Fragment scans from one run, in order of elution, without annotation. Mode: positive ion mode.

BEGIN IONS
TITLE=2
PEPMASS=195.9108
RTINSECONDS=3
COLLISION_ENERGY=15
162.823 836
156.175 571
144.949 673
127.117 591
124.087 449
123.019 469
122.968 569
118.921 387
114.942 449
112.922 999
END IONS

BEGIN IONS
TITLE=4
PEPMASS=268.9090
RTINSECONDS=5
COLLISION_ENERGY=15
264.762 897
248.936 448
246.933 571
210.879 644
189.918 999
182.975 591
167.918 591
149.908 734
132.903 792
119.063 631
END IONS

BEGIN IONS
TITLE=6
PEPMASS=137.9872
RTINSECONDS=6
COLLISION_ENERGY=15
138.093 999
END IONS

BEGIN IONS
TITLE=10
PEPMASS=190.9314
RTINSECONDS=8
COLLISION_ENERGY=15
176.895 710
173.928 999
158.062 807
154.861 484
135.045 613
132.076 484
131.126 484
115.054 452
END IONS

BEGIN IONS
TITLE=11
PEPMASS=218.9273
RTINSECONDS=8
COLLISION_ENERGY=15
204.111 628
176.062 370
151.920 693
147.932 322
134.899 500
132.901 338
128.065 451
120.955 306
118.918 660
100.920 999
END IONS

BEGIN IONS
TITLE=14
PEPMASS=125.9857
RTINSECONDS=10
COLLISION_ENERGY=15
117.502 512
113.265 463
110.210 999
110.165 634
103.000 779
102.907 390
102.573 366
END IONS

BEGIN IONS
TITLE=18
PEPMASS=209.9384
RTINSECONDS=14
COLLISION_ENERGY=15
207.985 384
175.923 999
172.886 384
167.915 640
166.072 743
150.932 794
150.916 717
149.906 538
136.892 512
132.904 871
END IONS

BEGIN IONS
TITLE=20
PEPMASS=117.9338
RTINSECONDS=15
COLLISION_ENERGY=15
106.674 999
END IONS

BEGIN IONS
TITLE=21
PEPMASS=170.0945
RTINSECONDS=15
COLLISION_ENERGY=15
136.395 933
105.486 999
END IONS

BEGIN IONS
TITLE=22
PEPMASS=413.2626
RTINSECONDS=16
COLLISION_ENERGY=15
413.265 486
396.202 749
348.016 774
339.831 806
339.824 677
319.185 724
269.230 799
225.872 699
134.971 824
126.055 999
END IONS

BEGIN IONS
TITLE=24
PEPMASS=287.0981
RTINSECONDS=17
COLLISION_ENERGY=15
278.863 594
270.070 648
266.889 702
250.898 999
245.891 945
229.871 999
227.885 702
212.867 540
180.883 567
112.898 594
END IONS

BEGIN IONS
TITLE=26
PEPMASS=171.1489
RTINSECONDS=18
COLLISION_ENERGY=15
142.919 619
141.049 452
125.913 666
118.921 999
116.141 357
104.127 951
100.932 523
END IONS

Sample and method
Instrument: Waters SYNAPT G2-S
